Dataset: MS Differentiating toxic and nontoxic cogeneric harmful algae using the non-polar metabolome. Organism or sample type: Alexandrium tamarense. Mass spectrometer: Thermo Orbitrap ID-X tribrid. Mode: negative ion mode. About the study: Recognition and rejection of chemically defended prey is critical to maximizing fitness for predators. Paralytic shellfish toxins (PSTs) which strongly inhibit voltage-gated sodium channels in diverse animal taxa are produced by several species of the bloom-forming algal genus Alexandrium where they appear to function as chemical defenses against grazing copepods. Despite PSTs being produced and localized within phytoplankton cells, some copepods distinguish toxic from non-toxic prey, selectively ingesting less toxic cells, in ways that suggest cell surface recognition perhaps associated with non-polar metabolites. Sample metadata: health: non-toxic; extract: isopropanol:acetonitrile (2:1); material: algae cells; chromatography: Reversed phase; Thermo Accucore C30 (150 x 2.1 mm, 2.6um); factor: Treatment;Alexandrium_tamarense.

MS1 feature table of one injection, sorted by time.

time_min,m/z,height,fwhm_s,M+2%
2.31,419.032,9.9e4,9,-
2.31,283.001,9.8e4,9,-
2.32,449.312,4.4e5,3,-
2.32,819.446,4.0e5,4,31
2.32,655.473,2.9e5,2,-
2.32,835.441,2.9e5,7,37
2.32,355.227,2.8e5,3,-
2.32,1088.957,2.1e5,4,-
2.32,561.273,2.0e5,2,-
2.32,437.258,1.9e5,4,-
2.32,959.447,1.8e5,5,-
2.32,437.268,1.8e5,7,-
2.32,630.383,1.7e5,3,-
2.32,715.350,1.5e5,3,-
2.32,952.616,1.4e5,4,-
2.32,351.008,1.3e5,7,-
2.32,653.427,1.2e5,16,-
2.32,552.369,1.1e5,2,-
2.32,923.539,1.1e5,4,-
2.32,337.029,1.0e5,30,-
2.32,779.438,1.0e5,8,-
2.32,387.026,1.0e5,19,-
2.33,231.932,3.5e5,6,-
2.33,591.357,2.7e5,3,-
2.33,882.538,2.6e5,3,-
2.33,439.284,2.0e5,3,-
2.33,453.290,1.8e5,2,-
2.33,664.383,1.8e5,2,-
2.33,411.210,1.5e5,3,-
2.33,226.995,1.4e5,4,-
2.33,868.944,1.3e5,2,-
2.33,717.425,1.0e5,6,-
2.33,381.337,9.8e4,3,-
2.34,411.359,3.0e5,3,-
2.34,512.360,2.1e5,7,-
2.34,866.482,2.0e5,6,-
2.34,718.475,2.0e5,4,-
2.34,567.088,1.7e5,3,-
2.34,419.301,1.7e5,3,-
2.34,502.331,1.7e5,3,-
2.34,787.477,1.2e5,6,-
2.34,930.518,1.2e5,3,-
2.35,892.579,4.0e5,6,-
2.35,979.567,2.2e5,8,-
2.35,846.538,1.6e5,6,-
2.35,714.444,1.6e5,6,-
2.35,715.405,1.4e5,3,-
2.35,946.569,1.4e5,6,-
2.35,626.336,1.3e5,4,-
2.35,487.020,1.1e5,6,-
2.35,241.011,1.0e5,25,-
2.35,493.358,1.0e5,4,-
2.36,915.568,2.8e5,3,-
2.36,926.598,2.3e5,3,-
2.36,707.545,1.8e5,3,-
2.36,750.480,1.4e5,3,-
2.36,437.023,1.2e5,24,-
2.36,840.407,1.1e5,2,-
2.36,538.376,1.0e5,3,-
2.37,1002.617,4.3e5,3,21
2.37,764.496,2.0e5,3,-
2.37,373.010,1.8e5,24,-
2.37,854.564,1.5e5,6,-
2.37,863.417,1.5e5,7,-
2.37,857.496,1.3e5,5,-
2.37,991.578,1.3e5,2,-
2.37,793.441,1.0e5,4,-
2.38,844.505,5.9e5,2,22
2.38,866.509,2.2e5,3,-
2.38,865.433,1.8e5,8,-
2.38,967.161,1.7e5,2,-
2.38,712.464,1.4e5,3,-
2.39,377.268,3.8e5,3,-
2.39,908.575,3.7e5,18,-
2.39,733.358,2.7e5,3,-
2.39,894.595,2.7e5,4,-
2.39,700.446,2.6e5,5,-
2.39,156.981,2.6e5,7,-
2.39,968.611,2.1e5,3,-
2.39,901.478,1.6e5,2,-
2.39,497.349,1.6e5,6,-
2.39,895.509,1.4e5,7,-
2.39,984.561,1.1e5,8,-
2.40,421.275,6.4e5,3,-
2.40,859.452,5.7e5,3,-
2.40,861.420,5.2e5,7,-
2.40,869.473,4.8e5,4,-
2.40,475.344,4.4e5,3,-
2.40,851.462,3.5e5,3,-
2.40,271.228,3.4e5,3,-
2.40,905.530,3.4e5,4,-
2.40,379.285,3.2e5,3,-
2.40,455.302,3.1e5,3,-
2.40,783.490,3.0e5,3,-
2.40,875.483,2.8e5,3,-
2.40,553.389,2.5e5,2,-
2.40,899.461,2.4e5,8,-
2.40,431.332,2.4e5,4,-
2.40,391.252,2.3e5,3,-
2.40,435.312,2.2e5,3,-
2.40,980.571,2.2e5,3,-
2.40,641.440,2.1e5,3,-
2.40,849.501,2.1e5,7,-
2.40,393.301,2.0e5,4,-
2.40,571.348,1.7e5,3,-
2.40,453.395,1.6e5,6,-
2.40,910.536,1.6e5,5,-
2.40,524.361,1.5e5,6,-
2.40,777.447,1.4e5,8,-
2.40,743.438,1.3e5,7,-
2.40,753.458,1.2e5,9,-
2.40,716.459,1.2e5,3,-
2.40,765.446,1.0e5,2,-
2.40,862.460,9.8e4,8,-
2.41,892.518,6.3e5,6,-
2.41,443.302,6.0e5,3,-
2.41,786.428,5.9e5,3,-
2.41,831.457,5.9e5,3,-
2.41,297.244,5.7e5,3,-
2.41,481.300,5.7e5,3,-
2.41,325.184,5.6e5,3,-
2.41,892.580,5.5e5,7,-
2.41,869.574,5.2e5,3,-
2.41,585.364,5.0e5,3,-
2.41,922.529,4.7e5,4,-
2.41,951.494,4.7e5,3,-
2.41,785.426,4.3e5,3,-
2.41,781.428,4.3e5,3,65
2.41,997.810,4.2e5,3,-
2.41,313.275,4.1e5,3,-
2.41,380.280,3.9e5,3,-
2.41,783.457,3.7e5,3,-
2.41,779.462,3.2e5,5,-
2.41,702.462,2.9e5,3,-
2.41,413.247,2.9e5,3,-
2.41,803.426,2.8e5,3,-
2.41,427.201,2.7e5,4,-
2.41,807.451,2.6e5,3,-
2.41,255.233,2.5e5,3,-
2.41,473.307,2.5e5,4,-
2.41,449.328,2.4e5,4,-
2.41,861.501,2.4e5,4,-
2.41,509.362,2.3e5,2,-
2.41,1010.582,2.3e5,3,-
2.41,851.564,2.2e5,4,-
2.41,863.517,2.2e5,5,-
2.41,405.301,2.2e5,4,-
2.41,766.511,2.1e5,2,-
2.41,862.500,2.1e5,3,-
2.41,586.790,1.8e5,2,-
2.41,597.413,1.6e5,4,-
2.41,723.399,1.5e5,2,-
2.41,687.337,1.3e5,3,-
2.41,805.488,1.2e5,2,-
2.41,722.465,1.2e5,3,-
2.41,474.297,1.1e5,4,-
2.41,877.499,6.5e5,8,16
2.41,784.427,5.0e5,3,-
2.41,430.195,4.3e5,6,-
2.41,299.259,4.2e5,3,-
2.41,889.499,4.1e5,8,-
2.41,285.244,4.0e5,4,-
2.41,173.435,3.6e5,14,-
2.41,716.478,3.4e5,4,-
2.41,833.506,3.3e5,5,-
2.41,471.333,3.3e5,7,-
2.41,369.301,3.3e5,3,-
2.41,847.488,3.1e5,4,-
2.41,433.333,2.5e5,3,-
2.41,698.467,2.3e5,3,-
2.41,419.317,2.2e5,3,-
2.41,842.527,2.0e5,6,-
2.41,311.169,2.0e5,4,-
2.41,831.504,1.9e5,3,-
2.41,463.344,1.8e5,4,-
2.41,599.380,1.4e5,8,-
2.41,735.433,1.3e5,3,-
2.41,730.466,1.2e5,4,-
2.41,455.411,9.9e4,4,-
2.42,481.333,3.7e5,3,-
2.42,781.478,2.5e5,5,-
2.42,707.420,2.3e5,4,-
2.42,499.365,1.8e5,3,-
2.42,156.066,1.7e5,6,-
2.42,872.554,1.6e5,3,-
2.42,898.464,1.5e5,3,-
2.42,1765.951,1.3e5,27,-
2.42,928.556,1.2e5,12,-
2.42,869.538,1.2e5,4,-
2.42,911.547,1.1e5,6,83
2.42,968.571,1.0e5,3,-
2.43,863.436,6.1e5,8,-
2.43,834.514,6.1e5,3,-
2.43,685.435,6.0e5,4,-
2.43,812.516,5.2e5,2,-
2.43,552.392,4.6e5,3,-
2.43,590.369,4.3e5,3,-
2.43,595.361,3.6e5,2,-
2.43,893.583,3.0e5,18,-
2.43,899.586,3.0e5,4,-
2.43,883.554,2.9e5,3,-
2.43,293.176,2.1e5,6,-
2.43,874.518,1.9e5,3,-
2.43,882.574,1.9e5,3,-
2.43,751.431,1.3e5,3,-
2.43,866.436,1.3e5,6,-
2.43,768.445,1.3e5,5,-
2.44,159.975,5.9e5,8,-
2.44,883.590,4.5e5,3,-
2.44,379.158,3.9e5,3,-
2.44,473.293,3.8e5,6,-
2.44,542.363,3.5e5,3,-
2.44,429.267,3.4e5,8,-
2.44,748.485,2.5e5,2,-
2.44,1005.543,2.3e5,7,-
2.44,1297.624,2.2e5,3,-
2.44,912.531,2.0e5,4,-
2.44,473.328,1.9e5,4,-
2.44,623.506,1.9e5,4,-
2.44,325.275,1.7e5,3,-
2.44,1053.520,1.6e5,8,-
2.44,435.279,1.5e5,6,-
2.44,929.559,1.3e5,8,-
2.44,339.254,1.2e5,4,-
2.44,731.413,1.2e5,9,-
2.44,713.402,1.1e5,5,-
2.44,782.543,1.1e5,3,-
2.44,870.559,1.1e5,7,-
2.44,775.477,1.1e5,4,-
2.44,701.429,1.1e5,3,-
2.44,575.370,1.0e5,2,-
2.44,840.548,1.0e5,6,-
2.45,746.470,6.1e5,3,-
2.45,403.266,4.1e5,8,-
2.45,867.559,3.5e5,6,-
2.45,681.401,3.1e5,4,-
2.45,842.564,2.5e5,4,-
2.45,618.364,2.1e5,3,-
2.45,947.501,1.8e5,4,-
2.45,869.506,1.7e5,3,-
2.45,981.177,1.5e5,3,-
2.45,665.355,1.5e5,7,-
2.45,313.079,1.5e5,3,-
2.45,755.405,1.4e5,3,-
2.45,402.271,1.3e5,7,-
2.45,487.020,1.2e5,13,-
2.45,441.370,1.2e5,3,-
2.45,435.007,1.1e5,7,-
2.45,974.521,1.1e5,2,-
2.45,836.553,9.9e4,5,-
2.46,1073.544,5.2e5,3,33
2.46,438.267,4.3e5,4,-
2.46,655.159,3.0e5,3,-
2.46,604.349,2.1e5,4,-
2.46,958.521,1.5e5,3,-
2.46,475.358,1.3e5,3,-
2.46,323.013,1.3e5,10,-
2.46,451.039,1.1e5,8,-
2.46,850.505,1.0e5,4,-
2.46,428.270,1.0e5,3,-
2.47,862.569,3.0e5,3,-
2.47,831.491,2.0e5,5,-
2.47,291.008,1.4e5,9,-
2.47,865.544,1.2e5,13,-
2.47,728.459,1.1e5,3,-
2.48,970.626,4.6e5,3,-
2.48,405.268,3.8e5,3,-
2.48,910.569,3.6e5,3,-
2.48,441.203,3.4e5,3,-
2.48,665.406,2.2e5,8,-
2.48,710.425,2.1e5,3,-
2.48,790.511,1.9e5,3,-
2.48,623.142,1.4e5,3,-
2.48,1006.547,1.4e5,5,-
2.48,423.007,1.3e5,12,-
2.48,1265.983,1.2e5,16,-
2.48,241.011,1.2e5,11,-
2.48,935.501,1.1e5,3,-
2.48,896.548,1.1e5,4,-
2.48,929.542,1.1e5,7,-
2.48,835.533,1.1e5,4,-
2.49,903.526,3.9e5,3,-
2.49,1465.970,3.5e5,13,-
2.49,695.453,2.0e5,3,-
2.49,613.395,1.8e5,3,-
2.49,709.407,1.6e5,3,-
2.49,807.505,1.3e5,3,-
2.49,465.018,1.2e5,13,-
2.49,1135.570,1.2e5,4,-
2.49,419.032,1.1e5,8,-
2.49,204.989,1.0e5,10,-
2.50,808.478,6.0e5,3,28
2.50,930.574,5.4e5,4,-
2.50,485.349,3.3e5,4,-
2.50,683.416,2.2e5,7,-
2.50,755.470,2.1e5,3,-
2.50,952.545,1.9e5,4,-
2.50,405.017,1.4e5,11,-
2.50,387.026,1.2e5,8,-
2.50,856.438,1.0e5,2,-
2.50,226.995,9.8e4,11,-
2.51,845.471,5.5e5,4,-
2.51,830.543,5.4e5,3,-
2.51,657.375,4.8e5,4,-
2.51,742.444,4.1e5,3,-
2.51,659.391,3.9e5,4,-
2.51,595.421,3.3e5,4,-
2.51,548.361,2.8e5,3,-
2.51,1299.639,1.6e5,3,-
2.51,913.601,1.5e5,5,-
2.51,631.396,1.4e5,3,-
2.51,391.001,1.3e5,7,-
2.51,455.014,1.2e5,12,-
2.52,975.533,4.9e5,3,-
2.52,912.561,3.0e5,5,-
2.52,313.275,2.6e5,4,-
2.52,781.420,2.5e5,4,-
2.52,311.259,2.1e5,6,-
2.52,259.002,1.4e5,6,-
2.52,881.575,1.3e5,9,-
2.52,796.501,1.2e5,3,-
2.52,905.557,1.1e5,3,-
2.52,744.454,2.3e5,4,-
2.52,513.381,1.8e5,4,-
2.52,1109.170,1.5e5,3,-
2.52,872.574,1.4e5,4,-
2.52,1466.973,1.3e5,18,-
2.52,735.363,1.1e5,3,-
2.52,469.030,1.1e5,14,-
2.52,505.011,1.1e5,12,-
2.52,881.637,1.0e5,6,-
2.52,518.327,1.0e5,2,-
2.52,368.999,9.9e4,8,-
2.53,962.637,4.6e5,3,14
2.53,898.605,3.3e5,3,-
2.53,299.099,2.6e5,12,-
2.53,819.490,2.4e5,5,-
2.53,667.421,1.8e5,7,-
2.53,995.193,1.6e5,3,-
2.53,806.543,1.3e5,3,-
2.53,1566.965,1.2e5,10,-
2.53,564.354,9.9e4,3,-
2.54,951.553,6.6e5,3,72
2.54,772.454,5.4e5,4,14
2.54,1137.586,4.7e5,3,29
2.54,772.501,3.8e5,3,-
2.54,961.582,2.6e5,3,26
2.54,488.266,2.6e5,3,-
2.54,776.383,2.0e5,2,-
2.54,713.402,1.9e5,4,-
2.54,815.508,1.8e5,4,-
2.54,841.475,1.5e5,6,-
2.54,341.004,1.3e5,9,-
2.54,192.989,1.2e5,14,-
2.54,471.312,1.2e5,3,-
2.54,699.386,1.2e5,13,-
2.54,308.998,1.1e5,28,-
2.54,432.333,1.0e5,3,-
2.55,917.542,4.8e5,3,-
2.55,1029.569,4.1e5,4,-
2.55,1019.590,1.6e5,5,-
2.55,671.391,1.6e5,7,-
2.55,880.595,1.6e5,3,-
2.55,383.316,1.3e5,3,-
2.55,843.490,1.2e5,7,-
2.55,978.572,1.0e5,2,-
2.56,876.585,5.9e5,8,-
2.56,874.569,3.2e5,3,-
2.56,655.442,3.1e5,3,-
2.56,327.254,2.2e5,3,-
2.56,345.104,1.7e5,10,-
2.56,683.474,1.6e5,4,-
2.56,641.107,1.5e5,3,-
2.56,351.186,1.0e5,2,-
2.57,961.518,5.1e5,3,-
2.57,970.627,3.7e5,4,-
2.57,871.591,1.3e5,4,-
2.57,903.658,1.3e5,2,-
2.58,684.451,5.3e5,3,-
2.58,508.365,3.8e5,7,-
2.58,919.547,2.2e5,3,-
2.58,803.495,2.1e5,6,-
2.58,1624.927,1.7e5,3,-
2.58,698.403,1.4e5,4,-
2.58,629.380,1.3e5,3,-
2.58,1711.957,1.3e5,3,-
2.58,801.501,1.3e5,3,-
2.58,685.433,1.2e5,4,-
2.58,479.091,1.1e5,11,-
2.58,727.418,1.1e5,6,-
2.58,485.433,1.1e5,5,-
2.59,1087.495,6.3e5,3,-
2.59,927.512,3.8e5,3,-
2.59,990.507,2.7e5,3,-
2.59,299.259,2.4e5,6,-
2.59,653.381,2.4e5,3,-
2.59,613.385,2.1e5,4,-
2.59,785.506,1.4e5,4,-
2.59,967.569,1.4e5,4,-
2.59,903.515,1.1e5,5,-
